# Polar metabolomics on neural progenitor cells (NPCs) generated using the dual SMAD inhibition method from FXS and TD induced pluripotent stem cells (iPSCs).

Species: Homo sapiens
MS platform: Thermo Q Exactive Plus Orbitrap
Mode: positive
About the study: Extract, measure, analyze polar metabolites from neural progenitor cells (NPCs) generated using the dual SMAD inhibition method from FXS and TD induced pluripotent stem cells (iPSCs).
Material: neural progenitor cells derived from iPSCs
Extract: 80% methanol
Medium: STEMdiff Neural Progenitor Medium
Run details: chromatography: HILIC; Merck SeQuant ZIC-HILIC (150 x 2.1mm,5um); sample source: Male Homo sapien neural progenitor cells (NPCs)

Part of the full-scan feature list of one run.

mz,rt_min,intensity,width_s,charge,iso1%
147.067,8.16,1.1e6,10,-,-
92.017,8.16,8.7e5,13,-,-
130.042,8.16,7.8e5,11,-,-
147.088,8.16,7.7e5,16,-,-
278.065,8.16,6.8e5,16,-,-
131.053,8.18,2.4e7,13,1,3
664.116,8.18,1.3e7,13,1,26
332.562,8.18,3.4e6,14,2,31
146.093,8.18,3.0e6,11,-,-
686.098,8.18,1.5e6,15,1,35
147.084,8.18,1.4e6,14,-,-
147.059,8.18,1.1e6,10,-,-
73.790,8.18,6.4e5,7,-,-
130.050,8.20,4.4e8,13,1,6
84.045,8.20,8.4e7,4,1,6
148.080,8.20,3.1e7,14,1,2
171.076,8.20,1.7e7,13,1,7
148.073,8.20,4.4e6,13,1,5
123.055,8.20,4.3e6,20,-,-
147.076,8.23,5.4e8,14,1,0
102.055,8.23,2.3e6,14,-,-
173.092,8.23,9.1e5,11,-,-
84.045,8.25,7.6e7,7,1,6
110.027,8.25,9.5e6,7,1,3
131.047,8.25,1.6e6,14,-,-
126.022,8.25,8.1e5,10,-,-
72.081,8.27,1.4e6,7,-,-
144.982,8.27,8.5e5,28,-,-
169.058,8.30,1.5e7,17,1,5
131.118,8.30,7.4e6,13,1,9
151.048,8.30,1.9e6,17,-,-
185.032,8.30,1.1e6,18,-,-
152.032,8.30,1.1e6,14,-,-
191.040,8.30,8.8e5,16,-,-
147.060,8.30,7.4e5,14,-,-
130.036,8.30,7.0e5,6,-,-
74.097,8.32,4.1e6,10,-,-
365.105,8.32,1.2e6,8,1,12
133.061,8.34,6.3e6,8,1,5
72.081,8.34,1.8e6,4,1,10
155.043,8.34,1.1e6,7,-,-
146.165,8.34,1.1e6,59,-,-
87.056,8.34,6.7e5,11,-,-
113.108,8.37,2.0e6,32,-,-
473.120,8.37,1.1e6,10,1,19
212.053,8.37,7.6e5,7,-,-
190.071,8.39,4.8e6,10,1,7
74.097,8.39,3.7e6,7,-,-
90.055,8.39,3.7e6,8,1,4
88.076,8.39,2.7e6,11,-,-
172.060,8.39,9.8e5,10,-,-
104.071,8.42,1.8e6,7,-,-
72.081,8.42,1.7e6,7,-,-
123.056,8.44,3.0e6,11,-,-
361.183,8.44,2.8e6,13,1,14
90.055,8.46,2.9e6,7,1,5
87.045,8.46,2.0e6,11,-,-
308.091,8.49,1.8e8,11,1,11
330.073,8.49,1.8e7,17,1,11
179.048,8.49,2.6e6,10,1,7
615.175,8.49,2.6e6,10,1,25
86.061,8.49,8.3e5,14,-,-
104.071,8.51,2.9e6,8,1,5
637.158,8.51,1.0e6,13,1,29
233.059,8.51,9.5e5,10,-,-
74.097,8.53,4.2e6,17,-,-
346.047,8.53,3.2e6,17,-,-
152.049,8.53,2.8e6,10,-,-
88.076,8.53,2.7e6,18,-,-
130.159,8.53,2.0e6,52,-,-
72.081,8.53,1.8e6,246,-,-
115.123,8.53,9.3e5,72,-,-
118.056,8.56,1.2e6,10,-,-
119.058,8.58,3.1e6,10,-,-
87.045,8.58,1.8e6,107,-,-
425.144,8.58,1.7e6,7,1,15
118.061,8.60,2.6e8,10,1,0
148.060,8.60,2.2e8,10,1,6
102.055,8.60,1.2e7,11,1,5
119.065,8.60,7.9e6,11,-,-
76.040,8.60,3.5e6,11,-,-
101.035,8.60,2.8e6,10,-,-
329.149,8.60,2.0e6,10,-,-
106.050,8.60,1.8e6,13,-,-
100.051,8.60,1.2e6,11,-,-
245.113,8.60,8.2e5,11,-,-
84.045,8.63,3.5e7,7,1,5
513.139,8.63,2.2e6,7,1,14
238.045,8.63,9.4e5,7,-,-
149.057,8.63,8.2e5,10,-,-
491.157,8.63,6.8e5,8,-,-
301.127,8.65,1.5e7,7,1,8
399.144,8.65,9.6e6,11,1,14
216.063,8.65,4.9e6,11,-,-
86.097,8.65,2.1e6,6,-,-
184.097,8.65,1.0e6,20,-,-
98.984,8.65,9.9e5,8,-,-
262.050,8.67,1.1e7,37,1,4
184.060,8.67,1.5e6,18,-,-
222.029,8.67,1.2e6,21,-,-
